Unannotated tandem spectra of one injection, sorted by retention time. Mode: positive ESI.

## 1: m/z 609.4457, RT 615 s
strong (>30%): 609.447
medium (5-30%): 606.422 243.027 134.095 90.975 86.097
weak (<5%): 607.493 605.353 591.450 551.382 544.002 539.270 443.206 435.344 361.886 355.209 328.260 316.019 311.147 302.968 295.123 272.978 270.721 252.121 217.077 197.106 172.102 158.965

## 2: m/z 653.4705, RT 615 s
strong (>30%): 653.469 650.942 650.450
medium (5-30%): 651.437 651.360 651.107 651.060 650.280 649.968 619.980 608.069 607.289 598.419 555.739 483.367 461.296 413.174 352.215 310.286 307.127 302.845 291.148 269.992 215.043 137.108 115.964 89.062 80.951

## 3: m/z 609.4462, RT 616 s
strong (>30%): 609.445
medium (5-30%): 606.402
weak (<5%): 607.770 607.428 607.300 606.933 606.547 483.128 441.018 438.067 429.298 423.990 382.867 377.150 362.276 350.919 321.119 307.142 306.766 289.141 285.281 270.974 261.122 258.920 149.083 147.998 118.099 113.059

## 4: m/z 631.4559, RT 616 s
strong (>30%): 631.456
medium (5-30%): 629.450 629.097 628.937 628.740 628.430 622.047 591.252 589.076 586.836 495.819 474.414 466.290 465.016 463.044 462.206 372.097 355.182 336.829 327.021 309.263 294.164 293.143 286.877 234.108 219.110 171.084 123.042

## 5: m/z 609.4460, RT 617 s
strong (>30%): 609.442
weak (<5%): 607.294 606.918 606.859 606.467 606.403 603.027 575.902 567.403 562.837 541.941 536.280 502.189 487.200 485.501 457.242 436.985 426.186 371.136 299.295 296.194 275.884 266.106 265.144 195.100 194.082 132.990 80.946

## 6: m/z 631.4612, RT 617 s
strong (>30%): 631.456
medium (5-30%): 629.414 628.938 628.431 628.314 626.018 611.287 611.240 606.565 501.262 477.276 474.330 396.217 378.756 364.791 349.190 345.155 315.253 303.060 295.156 282.990 278.937 270.947 262.854
weak (<5%): 467.043 438.996 383.164 115.963

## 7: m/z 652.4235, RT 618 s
strong (>30%): 650.447 649.420 648.686 583.386 384.301
medium (5-30%): 649.334 648.439 647.862 631.883 628.888 567.398 526.353 526.225 485.086 451.192 418.127 391.250 391.115 349.098 323.217 319.181 316.112 308.833 289.146 181.087 139.074

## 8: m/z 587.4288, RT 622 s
strong (>30%): 587.432
medium (5-30%): 585.866 585.437 585.323 563.018 549.113 547.893 529.477 459.185 415.110 406.839 361.108 243.076 172.037 167.941 136.123 117.958 101.071 80.945
weak (<5%): 493.317 387.769 349.024 274.219 249.105 197.980 183.211 138.058 126.134

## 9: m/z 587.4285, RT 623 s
strong (>30%): 587.435
medium (5-30%): 418.972 326.870 305.093 285.245
weak (<5%): 585.725 585.367 585.320 585.284 584.987 584.412 575.402 558.417 558.014 467.199 458.988 450.312 416.980 403.075 371.071 332.191 309.128 275.051 140.005 139.076 130.997 123.043 120.988

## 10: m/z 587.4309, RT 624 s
strong (>30%): 587.429
medium (5-30%): 585.294 584.963
weak (<5%): 585.504 585.399 584.558 576.944 563.007 550.976 548.999 539.240 521.261 466.037 437.173 379.179 363.205 318.972 311.147 299.291 281.134 265.950 261.120 242.247 233.176 154.059 113.965 105.073 103.014

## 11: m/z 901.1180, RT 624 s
strong (>30%): 901.108
medium (5-30%): 899.299 899.146 898.928 898.635 898.574 898.153 898.052 897.924 897.606 895.156 875.972 855.595 850.474 848.810 817.534 815.076 755.500 712.137 674.432 663.418 597.420 585.410 553.660 448.297 351.178 331.162 117.097

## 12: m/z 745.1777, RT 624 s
strong (>30%): 745.178
medium (5-30%): 743.499 743.267 743.186 742.851 742.807 739.309 725.843 725.522 698.464 686.124 640.919 575.088 573.848 561.362 520.335 509.270 503.005 495.335 437.336 363.183 325.215 323.700 306.246 272.984 218.112 185.116 162.982

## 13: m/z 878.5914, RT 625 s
strong (>30%): 878.595
medium (5-30%): 876.936 876.626 876.536 876.281 875.944 875.903 875.602 865.586 855.107 807.013 805.311 792.526 754.192 752.123 716.620 681.482 675.447 663.443 611.446 573.370 398.719 352.180 342.827 311.303 283.263 217.103 90.970

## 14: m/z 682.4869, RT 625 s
strong (>30%): 682.493 680.970 680.721 680.460
medium (5-30%): 680.806 680.141 679.978 679.805 679.444 670.450 666.621 664.435 646.079 644.812 627.111 622.736 615.464 611.410 552.055 547.035 396.252 363.916 347.851 318.996 311.871 176.132 170.199 99.078

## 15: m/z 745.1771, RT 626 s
strong (>30%): 745.172
medium (5-30%): 743.496 743.354 743.249 743.016 742.858 742.461 742.187 742.031 741.681 741.513 725.534 717.472 704.451 676.781 634.437 577.019 554.373 449.263 345.228 294.856 277.244 266.175 186.134 173.110 157.124

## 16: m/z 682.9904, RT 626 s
strong (>30%): 682.993 681.210 680.966 680.723 680.469
medium (5-30%): 681.074 681.026 680.852 680.776 680.654 680.364 680.015 679.966 669.068 657.098 620.892 604.418 568.878 514.229 502.485 466.655 439.230 378.851 359.190 312.095 213.038 197.127 117.095

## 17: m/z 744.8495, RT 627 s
strong (>30%): 744.845
medium (5-30%): 743.194 743.025 742.851 742.771 742.612 742.356 742.249 742.148 739.421 722.398 609.464 570.051 525.363 481.809 331.226 305.874 267.123 157.100 134.987 117.088

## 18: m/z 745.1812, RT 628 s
strong (>30%): 745.176
medium (5-30%): 743.512 743.197 742.873 742.779 742.451 741.840 737.543 725.241 722.309 644.659 628.757 596.044 501.843 429.251 393.269 389.783 325.216 322.230 296.124 270.972 244.960 217.114 177.103 124.977 117.090 101.094

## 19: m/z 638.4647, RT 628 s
strong (>30%): 638.461
medium (5-30%): 636.936 636.095 635.444 622.053 620.418 614.429 614.151 594.219 547.872 535.205 514.206 468.109 358.289 351.144 301.283 287.008 273.127 239.929 227.023 217.099 197.080 195.098 191.031 181.000 164.064 151.077 101.075

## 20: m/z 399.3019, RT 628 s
strong (>30%): 397.292 377.001 375.952 359.125 357.228 353.671 337.162 311.945 291.149 232.973 229.954 225.899 212.918 209.105 209.077 191.996 178.094 167.104 161.015 135.970 131.975 119.943 116.974 83.085 80.952

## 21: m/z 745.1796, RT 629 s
strong (>30%): 745.179
medium (5-30%): 743.539 743.482 743.253 467.796 452.292 292.687 123.038
weak (<5%): 742.836 742.754 742.201 742.142 741.565 732.000 603.413 505.327 496.338 487.348 448.312 301.204 247.832 184.892

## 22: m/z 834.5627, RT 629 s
strong (>30%): 834.571 797.039
medium (5-30%): 832.589 832.197 832.063 831.889 831.594 831.250 831.101 830.541 819.535 791.527 777.017 766.408 763.501 720.962 697.995 671.020 670.472 609.986 453.211 311.296 283.257 272.195 229.081 173.108 163.075 87.086

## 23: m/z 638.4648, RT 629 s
strong (>30%): 638.467
medium (5-30%): 636.217 636.092 635.454 635.355 633.667 621.424 589.158 581.336 512.398 508.015 479.307 468.945 463.339 424.198 412.956 407.175 374.901 328.760 276.874 272.269 269.817 251.116 215.132 210.042 177.009 115.961 111.007

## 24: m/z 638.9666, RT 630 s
strong (>30%): 638.973 637.452 637.181
medium (5-30%): 637.329 637.277 637.087 636.388 635.239 627.497 616.487 612.904 607.054 541.524 424.997 402.114 359.887 321.239 299.229 296.854 283.116 261.848 255.003 217.105 216.989 171.860 134.001 100.088 81.031

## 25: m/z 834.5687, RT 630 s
strong (>30%): 834.571
medium (5-30%): 832.618 832.571 832.094 831.895 831.571 831.171 831.093 830.560 816.549 815.456 805.554 797.773 797.087 796.034 784.071 772.008 771.415 721.103 641.928 554.881 512.699 381.370 364.243 313.189 233.913 173.079 117.091
